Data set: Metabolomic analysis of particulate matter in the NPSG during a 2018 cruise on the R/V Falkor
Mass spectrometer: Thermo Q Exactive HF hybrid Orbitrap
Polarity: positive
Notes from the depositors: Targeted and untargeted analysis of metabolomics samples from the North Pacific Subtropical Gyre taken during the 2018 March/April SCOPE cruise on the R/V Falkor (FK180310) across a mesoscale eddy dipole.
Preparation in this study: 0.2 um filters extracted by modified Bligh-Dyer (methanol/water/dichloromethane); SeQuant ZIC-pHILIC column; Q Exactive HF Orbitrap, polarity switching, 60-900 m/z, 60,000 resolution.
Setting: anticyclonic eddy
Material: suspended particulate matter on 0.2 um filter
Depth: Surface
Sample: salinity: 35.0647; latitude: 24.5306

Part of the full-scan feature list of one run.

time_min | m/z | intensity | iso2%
9.93 | 239.985 | 7.3e4 | -
9.93 | 123.007 | 6.1e4 | -
9.93 | 172.116 | 6.0e4 | -
9.93 | 391.284 | 5.0e4 | -
9.95 | 129.102 | 2.9e5 | -
9.95 | 127.087 | 2.0e5 | -
9.95 | 69.045 | 1.8e5 | -
9.95 | 103.087 | 1.7e5 | -
9.95 | 165.064 | 1.6e5 | -
9.95 | 131.082 | 1.3e5 | -
9.95 | 126.066 | 1.3e5 | -
9.95 | 95.061 | 1.1e5 | -
9.95 | 144.077 | 8.2e4 | -
9.95 | 100.087 | 7.4e4 | -
9.95 | 224.128 | 6.7e4 | -
9.95 | 222.149 | 5.5e4 | -
9.95 | 83.050 | 5.4e4 | -
9.96 | 332.083 | 7.6e4 | -
9.96 | 160.012 | 5.4e4 | -
9.98 | 210.072 | 1.9e5 | -
9.98 | 85.029 | 6.7e4 | -
9.99 | 63.064 | 2.0e5 | -
9.99 | 148.073 | 5.4e4 | -
10.01 | 286.113 | 2.4e5 | -
10.01 | 368.228 | 6.7e4 | -
10.01 | 188.092 | 5.4e4 | -
10.01 | 179.143 | 4.6e4 | -
10.01 | 93.022 | 4.3e4 | -
10.03 | 378.212 | 1.4e5 | -
10.03 | 171.065 | 1.3e5 | -
10.03 | 274.165 | 1.3e5 | -
10.03 | 184.170 | 1.2e5 | -
10.03 | 255.159 | 1.2e5 | -
10.03 | 172.097 | 8.7e4 | -
10.03 | 266.160 | 5.1e4 | -
10.03 | 299.185 | 4.2e4 | -
10.04 | 204.123 | 2.6e5 | -
10.04 | 360.150 | 1.8e5 | -
10.04 | 282.118 | 1.4e5 | -
10.04 | 218.139 | 1.1e5 | -
10.04 | 169.134 | 1.0e5 | -
10.04 | 365.093 | 6.9e4 | -
10.04 | 350.181 | 5.0e4 | -
10.04 | 404.264 | 4.6e4 | -
10.04 | 271.190 | 4.6e4 | -
10.04 | 230.175 | 4.4e4 | -
10.04 | 185.154 | 4.1e4 | -
10.06 | 168.044 | 1.7e5 | -
10.06 | 410.238 | 5.1e4 | -
10.07 | 230.139 | 1.1e5 | -
10.07 | 209.154 | 6.9e4 | -
10.10 | 93.070 | 1.3e5 | -
10.10 | 187.097 | 1.0e5 | -
10.10 | 174.113 | 9.7e4 | -
10.10 | 143.067 | 9.7e4 | -
10.10 | 246.134 | 7.2e4 | -
10.10 | 371.187 | 6.9e4 | -
10.10 | 377.146 | 6.6e4 | -
10.10 | 318.155 | 5.7e4 | -
10.10 | 240.123 | 5.1e4 | -
10.10 | 300.180 | 4.2e4 | -
10.12 | 377.133 | 1.9e5 | -
10.12 | 348.202 | 1.5e5 | -
10.12 | 207.073 | 1.1e5 | -
10.12 | 302.196 | 9.9e4 | -
10.12 | 406.243 | 7.7e4 | -
10.12 | 184.057 | 5.0e4 | -
10.13 | 336.202 | 2.7e5 | -
10.13 | 234.134 | 1.8e5 | -
10.13 | 212.128 | 1.6e5 | -
10.13 | 322.186 | 1.5e5 | -
10.13 | 246.170 | 1.4e5 | -
10.13 | 324.202 | 1.3e5 | -
10.13 | 185.081 | 1.3e5 | -
10.13 | 260.149 | 1.3e5 | -
10.13 | 123.092 | 7.9e4 | -
10.13 | 294.191 | 7.8e4 | -
10.13 | 352.196 | 7.2e4 | -
10.13 | 311.185 | 6.6e4 | -
10.13 | 332.170 | 6.4e4 | -
10.13 | 191.107 | 5.6e4 | -
10.13 | 396.037 | 5.3e4 | -
10.13 | 337.153 | 5.1e4 | -
10.15 | 170.118 | 2.0e5 | -
10.15 | 167.107 | 1.9e5 | -
10.15 | 125.071 | 1.8e5 | -
10.15 | 102.092 | 1.4e5 | -
10.15 | 288.180 | 1.3e5 | -
10.15 | 199.133 | 7.7e4 | -
10.15 | 408.259 | 6.4e4 | -
10.15 | 184.075 | 6.3e4 | -
10.15 | 149.132 | 6.3e4 | -
10.15 | 244.118 | 5.5e4 | -
10.15 | 272.186 | 4.8e4 | -
10.15 | 397.971 | 4.8e4 | -
10.16 | 202.180 | 2.5e5 | -
10.16 | 216.123 | 1.6e5 | -
10.16 | 155.070 | 1.5e5 | -
10.16 | 106.087 | 1.5e5 | -
10.16 | 181.170 | 1.5e5 | -
10.16 | 180.102 | 1.2e5 | -
10.16 | 109.076 | 1.0e5 | -
10.16 | 121.065 | 8.7e4 | -
10.16 | 210.112 | 8.6e4 | -
10.16 | 140.082 | 8.1e4 | -
10.16 | 160.097 | 7.9e4 | -
10.16 | 113.071 | 7.5e4 | -
10.16 | 241.155 | 7.2e4 | -
10.16 | 229.107 | 7.1e4 | -
10.16 | 87.056 | 7.0e4 | -
10.16 | 184.105 | 6.5e4 | -
10.16 | 232.118 | 6.3e4 | -
10.16 | 251.128 | 6.2e4 | -
10.16 | 106.065 | 4.9e4 | -
10.18 | 131.118 | 1.5e5 | -
10.18 | 178.123 | 8.1e4 | -
10.18 | 366.212 | 7.7e4 | -
10.18 | 364.196 | 7.5e4 | -
10.18 | 153.102 | 5.7e4 | -
10.18 | 313.164 | 5.5e4 | -
10.18 | 344.207 | 4.6e4 | -
10.18 | 180.999 | 4.5e4 | -
10.19 | 111.044 | 1.4e5 | -
10.19 | 169.122 | 9.1e4 | -
10.19 | 95.049 | 9.0e4 | -
10.19 | 292.139 | 6.6e4 | -
10.19 | 83.050 | 5.5e4 | -
10.19 | 189.076 | 5.3e4 | -
10.21 | 139.112 | 1.8e5 | -
10.21 | 239.128 | 1.3e5 | -
10.21 | 285.030 | 8.8e4 | -
10.21 | 245.138 | 6.3e4 | -
10.21 | 325.201 | 5.8e4 | -
10.21 | 226.144 | 5.6e4 | -
10.22 | 128.954 | 5.9e4 | -
10.22 | 390.248 | 5.2e4 | -
10.22 | 225.123 | 4.9e4 | -
10.22 | 154.005 | 4.8e4 | -
10.24 | 352.233 | 8.2e4 | -
10.24 | 153.127 | 6.9e4 | -
10.24 | 223.096 | 6.4e4 | -
10.24 | 259.008 | 6.1e4 | -
10.24 | 280.175 | 6.1e4 | -
10.24 | 327.180 | 5.5e4 | -
10.24 | 261.133 | 5.1e4 | -
10.24 | 142.123 | 5.0e4 | -
10.24 | 224.037 | 4.9e4 | -
10.24 | 283.283 | 4.3e4 | -
10.25 | 392.228 | 1.4e5 | -
10.25 | 306.155 | 7.6e4 | -
10.25 | 313.143 | 5.7e4 | -
10.25 | 183.113 | 4.9e4 | -
10.25 | 259.118 | 4.9e4 | -
10.25 | 223.987 | 4.7e4 | -
10.25 | 448.254 | 4.4e4 | -
10.25 | 203.092 | 4.4e4 | -
10.25 | 272.970 | 4.3e4 | -
10.27 | 290.160 | 2.3e5 | -
10.27 | 86.061 | 1.7e5 | -
10.27 | 124.084 | 1.5e5 | -
10.27 | 87.045 | 7.8e4 | -
10.27 | 137.060 | 6.1e4 | -
10.27 | 231.123 | 5.9e4 | -
10.27 | 315.180 | 5.6e4 | -
10.27 | 272.149 | 5.3e4 | -
10.27 | 258.170 | 4.8e4 | -
10.27 | 304.212 | 4.8e4 | -
10.27 | 174.995 | 4.3e4 | -
10.28 | 320.207 | 1.8e5 | -
10.28 | 350.217 | 1.2e5 | -
10.28 | 302.160 | 8.7e4 | -
10.28 | 133.101 | 8.4e4 | -
10.28 | 337.205 | 6.9e4 | -
10.28 | 177.055 | 4.1e4 | -
10.30 | 320.170 | 7.7e4 | -
10.30 | 157.170 | 5.7e4 | -
10.30 | 244.191 | 5.2e4 | -
10.31 | 276.144 | 1.6e5 | -
10.31 | 157.086 | 1.5e5 | -
10.31 | 308.170 | 1.1e5 | -
10.31 | 179.143 | 5.4e4 | -
10.33 | 318.191 | 2.5e5 | -
10.33 | 239.139 | 1.9e5 | -
10.33 | 292.175 | 1.8e5 | -
10.33 | 193.122 | 1.7e5 | -
10.33 | 380.228 | 1.5e5 | -
10.33 | 186.112 | 1.0e5 | -
10.33 | 215.164 | 1.0e5 | -
10.33 | 316.212 | 8.4e4 | -
10.33 | 334.222 | 8.0e4 | -
10.33 | 185.154 | 5.3e4 | -
10.33 | 358.222 | 4.4e4 | -
10.33 | 434.238 | 4.4e4 | -
10.33 | 107.049 | 4.3e4 | -
10.33 | 422.238 | 4.1e4 | -
10.34 | 99.081 | 1.4e5 | -
10.34 | 364.233 | 1.3e5 | -
10.34 | 436.254 | 6.5e4 | -
10.34 | 354.939 | 5.9e4 | -
10.34 | 84.081 | 5.2e4 | -
